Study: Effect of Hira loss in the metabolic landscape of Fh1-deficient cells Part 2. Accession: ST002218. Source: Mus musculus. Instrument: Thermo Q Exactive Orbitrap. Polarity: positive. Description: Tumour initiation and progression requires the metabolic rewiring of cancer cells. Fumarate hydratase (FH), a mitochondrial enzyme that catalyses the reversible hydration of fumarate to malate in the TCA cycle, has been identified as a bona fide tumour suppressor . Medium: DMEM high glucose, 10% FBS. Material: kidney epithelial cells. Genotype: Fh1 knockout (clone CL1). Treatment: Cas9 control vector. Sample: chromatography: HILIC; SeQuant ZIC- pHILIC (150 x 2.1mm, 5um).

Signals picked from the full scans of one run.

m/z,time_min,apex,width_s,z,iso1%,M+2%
184.060,1.84,1.2e5,13,-,-,-
134.027,1.86,1.4e6,10,-,-,-
129.139,1.86,5.2e5,21,-,-,-
301.293,1.86,2.3e5,29,-,-,-
114.055,1.86,1.4e5,15,-,-,-
207.113,1.86,1.3e5,28,-,-,-
212.078,1.86,1.3e5,20,-,-,-
212.182,1.86,1.2e5,9,-,-,-
326.378,1.88,7.9e5,29,1,25,-
203.223,1.88,2.6e5,23,-,-,-
187.108,1.88,2.4e5,26,-,-,-
212.091,1.90,8.2e5,18,-,-,-
253.154,1.90,6.1e5,39,-,-,-
112.112,1.90,1.5e5,18,-,-,-
212.070,1.90,1.4e5,8,-,-,-
128.953,1.90,1.3e5,19,-,-,-
189.087,1.92,3.4e5,20,-,-,-
157.170,1.94,3.1e5,38,-,-,-
110.060,1.97,1.8e5,29,-,-,-
200.172,1.99,1.7e5,53,-,-,-
98.984,2.05,6.9e5,14,-,-,-
186.132,2.05,2.2e5,40,-,-,-
208.133,2.05,1.8e5,44,-,-,-
328.997,2.05,1.2e5,14,-,-,-
130.050,2.07,6.9e5,43,-,-,-
327.000,2.07,1.5e5,18,-,-,-
162.076,2.15,2.6e5,28,-,-,-
215.023,2.17,1.3e5,59,-,-,-
98.984,2.24,5.2e5,11,-,-,-
347.170,2.36,3.2e5,50,-,-,-
276.196,2.38,4.5e5,49,1,21,-
305.159,2.49,1.8e5,47,-,-,-
438.379,2.49,1.7e5,54,-,-,-
252.188,2.49,1.3e5,82,-,-,-
526.431,2.49,1.2e5,44,-,-,-
350.326,2.51,1.3e5,33,-,-,-
208.170,2.51,1.2e5,23,-,-,-
212.091,2.53,1.5e5,11,-,-,-
716.522,2.53,1.2e5,15,-,-,-
424.363,2.55,1.4e5,22,-,-,-
403.232,2.57,1.3e6,87,1,24,-
130.086,2.57,9.3e5,15,-,-,-
239.149,2.57,2.3e5,23,-,-,-
288.253,2.59,4.6e5,47,1,21,-
332.185,2.59,2.9e5,34,-,-,-
124.082,2.59,2.2e5,10,-,-,-
477.310,2.59,2.1e5,24,-,-,-
675.543,2.59,1.8e5,14,1,48,-
361.222,2.59,1.7e5,42,-,-,-
104.107,2.59,1.6e5,8,-,-,-
565.362,2.59,1.5e5,20,-,-,-
89.071,2.59,1.5e5,43,-,-,-
329.160,2.59,1.3e5,44,-,-,-
726.541,2.59,1.3e5,22,1,55,-
788.545,2.59,1.2e5,10,-,-,-
372.232,2.59,1.2e5,35,-,-,-
190.090,2.62,1.1e6,11,-,-,-
404.187,2.62,4.3e5,98,-,-,-
257.149,2.62,4.3e5,86,-,-,-
354.285,2.62,2.8e5,27,-,-,-
288.150,2.62,2.7e5,44,-,-,-
229.141,2.62,2.6e5,13,-,-,-
124.082,2.62,2.1e5,9,-,-,-
264.124,2.62,1.5e5,33,-,-,-
273.167,2.62,1.3e5,15,-,-,-
400.244,2.64,1.2e6,48,1,26,-
146.980,2.64,5.6e5,23,-,-,-
431.198,2.64,3.8e5,35,1,33,-
125.084,2.64,3.4e5,10,-,-,-
300.201,2.64,3.3e5,19,-,-,-
365.207,2.64,3.1e5,43,-,-,-
168.123,2.64,2.9e5,14,-,-,-
272.258,2.64,2.0e5,14,-,-,-
108.081,2.64,1.8e5,33,-,-,-
394.353,2.64,1.5e5,40,-,-,-
652.411,2.64,1.3e5,28,-,-,-
144.982,2.66,1.2e6,14,-,-,-
151.096,2.66,1.2e6,10,1,8,-
302.305,2.66,1.1e6,8,1,23,-
313.176,2.66,1.0e6,16,-,-,-
526.293,2.66,9.1e5,8,1,32,-
476.307,2.66,8.7e5,24,-,-,-
388.254,2.66,8.5e5,24,1,17,-
383.217,2.66,6.5e5,57,1,20,-
136.022,2.66,5.8e5,52,-,-,-
564.359,2.66,4.4e5,27,-,-,-
504.309,2.66,3.2e5,6,-,-,-
151.032,2.66,3.2e5,10,-,-,-
701.558,2.66,2.8e5,18,1,37,-
172.133,2.66,1.9e5,32,-,-,-
147.055,2.66,1.5e5,15,-,-,-
94.065,2.66,1.4e5,30,-,-,-
494.361,2.66,1.3e5,10,-,-,-
762.530,2.66,1.2e5,14,-,-,-
438.298,2.68,1.4e6,6,1,24,-
524.372,2.68,1.3e6,6,1,32,-
480.308,2.68,1.2e6,6,-,-,-
432.280,2.68,9.9e5,23,1,22,-
466.329,2.68,8.2e5,6,1,23,-
482.324,2.68,7.7e5,6,1,24,-
214.253,2.68,7.4e5,6,-,-,-
256.165,2.68,7.4e5,6,-,-,-
520.333,2.68,7.2e5,23,1,28,-
344.228,2.68,6.7e5,23,-,-,-
193.134,2.68,5.2e5,9,-,-,-
299.306,2.68,4.6e5,5,-,-,-
500.277,2.68,4.2e5,6,-,-,-
464.313,2.68,3.3e5,6,-,-,-
608.385,2.68,3.3e5,21,-,-,-
480.345,2.68,3.2e5,6,-,-,-
240.171,2.68,3.0e5,9,-,-,-
544.339,2.68,3.0e5,6,-,-,-
508.376,2.68,2.8e5,8,-,-,-
82.053,2.68,2.8e5,82,-,-,-
74.060,2.68,2.7e5,19,-,-,-
388.197,2.68,2.2e5,11,-,-,-
478.293,2.68,1.9e5,4,-,-,-
508.340,2.68,1.8e5,5,-,-,-
313.321,2.68,1.8e5,5,-,-,-
110.060,2.68,1.7e5,16,-,-,-
251.176,2.68,1.6e5,25,-,-,-
440.313,2.70,1.2e6,5,-,-,-
343.295,2.70,1.2e6,5,-,-,-
482.360,2.70,1.1e6,6,1,30,-
226.180,2.70,1.1e6,5,-,-,-
306.181,2.70,8.4e5,4,-,-,-
127.087,2.70,7.4e5,6,-,-,-
601.335,2.70,5.4e5,5,-,-,-
231.170,2.70,5.3e5,5,-,-,-
452.277,2.70,5.1e5,5,-,-,-
295.165,2.70,4.8e5,5,-,-,-
318.300,2.70,4.8e5,5,-,-,-
468.308,2.70,4.7e5,5,-,-,-
208.064,2.70,4.2e5,5,-,-,-
399.213,2.70,3.9e5,6,-,-,-
280.165,2.70,3.6e5,5,-,-,-
186.222,2.70,3.5e5,9,-,-,-
262.143,2.70,3.4e5,4,-,-,-
225.123,2.70,3.4e5,5,-,-,-
96.044,2.70,3.2e5,10,-,-,-
274.274,2.70,3.0e5,8,-,-,-
111.055,2.70,3.0e5,8,-,-,-
102.055,2.70,3.0e5,6,-,-,-
284.295,2.70,2.9e5,8,-,-,-
316.284,2.70,2.9e5,6,-,-,-
209.128,2.70,2.7e5,9,-,-,-
286.310,2.70,2.5e5,4,-,-,-
165.113,2.70,2.4e5,8,-,-,-
244.263,2.70,2.4e5,5,-,-,-
268.154,2.70,2.1e5,18,-,-,-
142.123,2.70,2.1e5,10,-,-,-
482.405,2.70,2.0e5,28,-,-,-
264.144,2.70,1.9e5,11,-,-,-
191.092,2.70,1.7e5,11,-,-,-
537.166,2.70,1.7e5,29,-,-,-
156.138,2.70,1.6e5,27,-,-,-
186.112,2.70,1.4e5,8,-,-,-
322.186,2.70,1.4e5,37,-,-,-
452.394,2.70,1.3e5,29,-,-,-
240.136,2.70,1.2e5,6,-,-,-
193.108,2.72,1.4e6,4,-,-,-
167.093,2.72,1.4e6,4,-,-,-
147.076,2.72,1.3e6,5,-,-,-
260.160,2.72,1.3e6,5,-,-,-
509.184,2.72,1.1e6,5,1,25,-
215.139,2.72,9.3e5,6,-,-,-
380.256,2.72,9.2e5,4,-,-,-
314.181,2.72,7.6e5,4,-,-,-
261.121,2.72,7.4e5,6,-,-,-
86.060,2.72,7.3e5,40,-,-,-
187.108,2.72,5.4e5,15,-,-,-
139.050,2.72,4.6e5,4,-,-,-
167.087,2.72,4.5e5,5,-,-,-
342.373,2.72,4.3e5,5,-,-,-
170.117,2.72,4.3e5,6,-,-,-
147.027,2.72,4.3e5,4,-,-,-
272.186,2.72,3.7e5,5,-,-,-
163.096,2.72,3.4e5,4,-,-,-
330.202,2.72,3.3e5,4,-,-,-
140.082,2.72,3.1e5,8,-,-,-
180.102,2.72,2.9e5,6,-,-,-
183.102,2.72,2.8e5,10,-,-,-
116.071,2.72,2.6e5,10,-,-,-
124.052,2.72,2.6e5,8,-,-,-
157.097,2.72,2.5e5,21,-,-,-
142.086,2.72,2.5e5,23,-,-,-
97.040,2.72,2.5e5,27,-,-,-
198.113,2.72,2.0e5,8,-,-,-
227.139,2.72,2.0e5,8,-,-,-
149.082,2.72,1.8e5,5,-,-,-
188.092,2.72,1.5e5,6,-,-,-
234.134,2.72,1.3e5,11,-,-,-
112.076,2.72,1.3e5,15,-,-,-
168.066,2.74,8.1e5,5,-,-,-
254.160,2.74,6.9e5,4,-,-,-
158.081,2.74,2.9e5,11,-,-,-
213.122,2.74,1.8e5,20,-,-,-
125.071,2.74,1.8e5,14,-,-,-
156.102,2.74,1.7e5,15,-,-,-
169.097,2.74,1.2e5,5,-,-,-
128.107,2.74,1.2e5,16,-,-,-
171.078,2.76,8.8e5,5,-,-,-
124.076,2.76,6.2e5,5,-,-,-
244.154,2.76,4.4e5,5,-,-,-
203.103,2.76,3.1e5,6,-,-,-
106.086,2.76,1.4e5,6,-,-,-
138.055,2.76,1.3e5,6,-,-,-
305.303,2.78,1.1e6,25,1,12,-
112.087,2.78,5.2e5,5,-,-,-
98.071,2.78,4.0e5,6,-,-,-
342.202,2.78,3.7e5,20,-,-,-
95.060,2.78,3.4e5,30,-,-,-
100.112,2.78,2.4e5,51,-,-,-
99.055,2.78,2.3e5,44,-,-,-
128.071,2.78,2.0e5,35,-,-,-
110.071,2.78,2.0e5,11,-,-,-
266.138,2.78,2.0e5,6,-,-,-
217.118,2.78,1.7e5,19,-,-,-
114.055,2.78,1.5e5,6,-,-,-
113.071,2.78,1.5e5,16,-,-,-
143.081,2.78,1.4e5,10,-,-,-
184.073,2.78,1.4e5,16,-,-,-
130.159,2.78,1.3e5,24,-,-,-
137.046,2.83,2.1e5,6,-,-,-
212.104,2.83,1.8e5,13,-,-,-
90.091,2.85,3.9e5,30,-,-,-
160.097,2.85,2.2e5,44,-,-,-
129.139,2.85,2.1e5,18,-,-,-
245.113,2.87,1.6e5,8,-,-,-
241.079,2.87,1.2e5,13,-,-,-
98.984,2.89,5.5e5,37,-,-,-
219.097,2.89,4.4e5,29,-,-,-
157.170,2.89,3.0e5,31,-,-,-
377.145,2.89,2.8e5,10,-,-,-
237.169,2.89,1.6e5,108,-,-,-
222.170,2.89,1.6e5,49,-,-,-
203.223,2.89,1.5e5,13,-,-,-
254.102,2.89,1.3e5,8,-,-,-
283.104,2.89,1.3e5,13,-,-,-
310.330,2.89,1.2e5,13,-,-,-
103.131,2.89,1.2e5,11,-,-,-
88.076,2.91,7.6e5,48,-,-,-
163.054,2.91,3.0e5,49,-,-,-
90.055,2.91,1.9e5,8,-,-,-
151.061,2.91,1.7e5,9,-,-,-
307.186,2.91,1.5e5,11,-,-,-
208.118,2.93,5.9e5,10,-,-,-
323.181,2.93,4.2e5,14,-,-,-
220.154,2.93,3.1e5,13,-,-,-
175.108,2.93,2.5e5,18,-,-,-
454.191,2.93,2.1e5,16,-,-,-
385.197,2.93,1.6e5,13,-,-,-
220.032,2.93,1.5e5,5,-,-,-
236.073,2.93,1.4e5,13,-,-,-
264.082,2.93,1.3e5,14,-,-,-
98.023,2.93,1.3e5,9,-,-,-
221.115,2.95,5.6e5,10,-,-,-
309.326,2.95,4.1e5,26,-,-,-
390.223,2.95,3.7e5,11,-,-,-
191.048,2.95,2.3e5,13,-,-,-
184.097,2.97,1.0e6,11,-,-,-
258.074,2.97,4.6e5,11,-,-,-
246.114,2.97,1.5e5,6,-,-,-
369.351,2.97,1.3e5,15,-,-,-
483.193,2.97,1.3e5,6,-,-,-
88.022,2.99,3.9e5,11,-,-,-
175.054,2.99,1.3e5,13,-,-,-
453.188,3.01,1.1e6,15,-,-,-
220.080,3.01,3.0e5,9,-,-,-
480.231,3.01,2.0e5,10,-,-,-
260.149,3.01,1.2e5,10,-,-,-
123.055,3.04,1.3e6,18,-,-,-
90.055,3.04,3.1e5,6,-,-,-
212.063,3.04,1.4e5,19,-,-,-
98.984,3.06,5.8e5,11,-,-,-
212.104,3.06,2.8e5,34,-,-,-
255.145,3.08,2.3e5,20,-,-,-
405.200,3.08,1.6e5,39,-,-,-
132.066,3.10,2.5e5,23,-,-,-
182.056,3.10,2.1e5,11,-,-,-
186.124,3.10,1.4e5,49,-,-,-
268.104,3.12,1.3e6,11,1,10,-
251.077,3.12,3.5e5,9,-,-,-
164.092,3.12,2.8e5,21,-,-,-
479.191,3.12,1.4e5,8,-,-,-
137.046,3.14,2.8e5,10,-,-,-
176.092,3.16,1.5e5,15,-,-,-
146.081,3.18,5.5e5,15,-,-,-
112.051,3.18,3.9e5,13,-,-,-
165.076,3.18,3.6e5,13,-,-,-
182.102,3.18,2.8e5,13,-,-,-
138.066,3.18,2.3e5,29,-,-,-
216.067,3.18,2.0e5,36,-,-,-
174.992,3.18,2.0e5,80,-,-,-
162.112,3.18,1.6e5,19,-,-,-
409.175,3.18,1.4e5,10,-,-,-
79.021,3.20,8.9e5,25,-,-,-
171.076,3.20,6.4e5,19,1,10,-
98.984,3.20,5.5e5,6,-,-,-
258.108,3.20,3.2e5,13,-,-,-
212.105,3.20,2.8e5,26,-,-,-
197.128,3.20,2.0e5,10,-,-,-
192.087,3.20,1.9e5,11,-,-,-
205.119,3.20,1.8e5,16,-,-,-
212.080,3.20,1.4e5,36,-,-,-
177.054,3.20,1.2e5,35,-,-,-
486.281,3.22,1.4e5,40,-,-,-
212.084,3.25,2.9e5,40,-,-,-
246.145,3.25,2.4e5,25,-,-,-
189.087,3.25,2.2e5,42,-,-,-
282.191,3.27,1.7e5,23,-,-,-
137.059,3.29,4.8e5,11,-,-,-
315.158,3.29,3.6e5,25,-,-,-
126.066,3.29,2.2e5,11,-,-,-
210.143,3.29,1.5e5,13,-,-,-
219.080,3.29,1.3e5,18,-,-,-
347.149,3.31,4.7e5,11,-,-,-
106.086,3.31,2.0e5,23,-,-,-
114.055,3.31,1.6e5,6,-,-,-
215.139,3.33,2.9e5,11,-,-,-
212.081,3.33,1.4e5,6,-,-,-
96.044,3.35,1.9e5,10,-,-,-
288.225,3.35,1.3e5,24,-,-,-
281.295,3.37,6.5e5,41,1,23,-
98.984,3.37,6.2e5,38,-,-,-
103.054,3.37,4.0e5,41,-,-,-
138.055,3.37,1.2e5,15,-,-,-
218.139,3.39,1.0e6,14,1,9,-
79.021,3.39,8.7e5,6,-,-,-
141.113,3.39,4.4e5,36,-,-,-
114.062,3.41,5.3e5,13,-,-,-
307.143,3.41,2.5e5,13,-,-,-
180.159,3.41,1.6e5,49,-,-,-
144.102,3.41,1.4e5,24,-,-,-
114.034,3.41,1.3e5,9,-,-,-
241.154,3.43,7.4e5,128,-,-,-
136.048,3.43,5.3e5,11,-,-,-
496.276,3.43,1.6e5,10,-,-,-
442.064,3.43,1.3e5,9,-,-,-
440.067,3.43,1.2e5,10,-,-,-
115.063,3.45,8.6e5,13,-,-,-
229.155,3.45,2.4e5,18,-,-,-
86.071,3.45,1.8e5,10,-,-,-
504.343,3.45,1.5e5,11,-,-,-
136.076,3.47,9.2e5,33,-,-,-
352.198,3.47,3.6e5,11,-,-,-
158.117,3.47,3.1e5,15,-,-,-
370.233,3.47,2.4e5,31,-,-,-
115.086,3.47,1.7e5,11,-,-,-
230.248,3.47,1.7e5,14,-,-,-
445.666,3.47,1.3e5,11,-,-,-
166.072,3.52,7.5e5,11,-,-,-
114.055,3.52,3.0e5,15,-,-,-
137.046,3.52,2.8e5,13,-,-,-
146.118,3.52,2.4e5,14,-,-,-
118.065,3.54,1.0e6,5,-,-,-
74.060,3.54,1.7e5,18,-,-,-
447.160,3.54,1.3e5,18,-,-,-
302.305,3.56,2.7e5,16,-,-,-
746.604,3.56,1.7e5,4,-,-,-
174.112,3.56,1.5e5,41,-,-,-
496.081,3.56,1.4e5,16,-,-,-
114.091,3.58,1.2e6,52,-,-,-
339.621,3.58,4.6e5,19,-,-,-
261.121,3.58,3.7e5,26,-,-,-
294.154,3.58,2.5e5,16,-,-,-
784.583,3.58,2.2e5,20,-,-,-
549.299,3.58,2.2e5,6,-,-,-
175.108,3.58,2.2e5,16,-,-,-
300.289,3.58,1.9e5,31,-,-,-
259.069,3.58,1.5e5,10,-,-,-
193.095,3.60,1.1e6,18,-,-,-
120.075,3.60,1.1e6,12,-,-,-
166.026,3.60,8.0e5,7,-,-,-
203.103,3.60,6.8e5,14,-,-,-
237.087,3.60,5.6e5,10,-,-,-
568.311,3.60,3.7e5,7,-,-,-
120.044,3.60,3.7e5,6,-,-,-
154.086,3.60,2.3e5,6,-,-,-
492.087,3.62,4.4e5,18,-,-,-
105.070,3.62,4.3e5,11,-,-,-
212.106,3.62,4.2e5,10,-,-,-
494.084,3.62,3.9e5,16,-,-,-
478.254,3.62,3.1e5,10,-,-,-
512.249,3.62,2.8e5,18,-,-,-
186.076,3.62,2.2e5,16,-,-,-
470.238,3.62,2.0e5,8,-,-,-
232.129,3.62,1.3e5,16,-,-,-
239.102,3.62,1.2e5,10,-,-,-
79.021,3.64,1.1e6,20,-,-,-
210.050,3.64,1.1e6,11,-,-,-
136.076,3.64,9.9e5,118,-,-,-
91.054,3.64,7.2e5,7,-,-,-
188.068,3.64,7.0e5,10,-,-,-
548.296,3.64,6.6e5,15,-,-,-
121.065,3.64,5.3e5,8,-,-,-
102.046,3.64,3.9e5,10,-,-,-
119.073,3.64,3.3e5,11,-,-,-
556.362,3.64,2.3e5,11,-,-,-
397.111,3.64,1.4e5,8,-,-,-
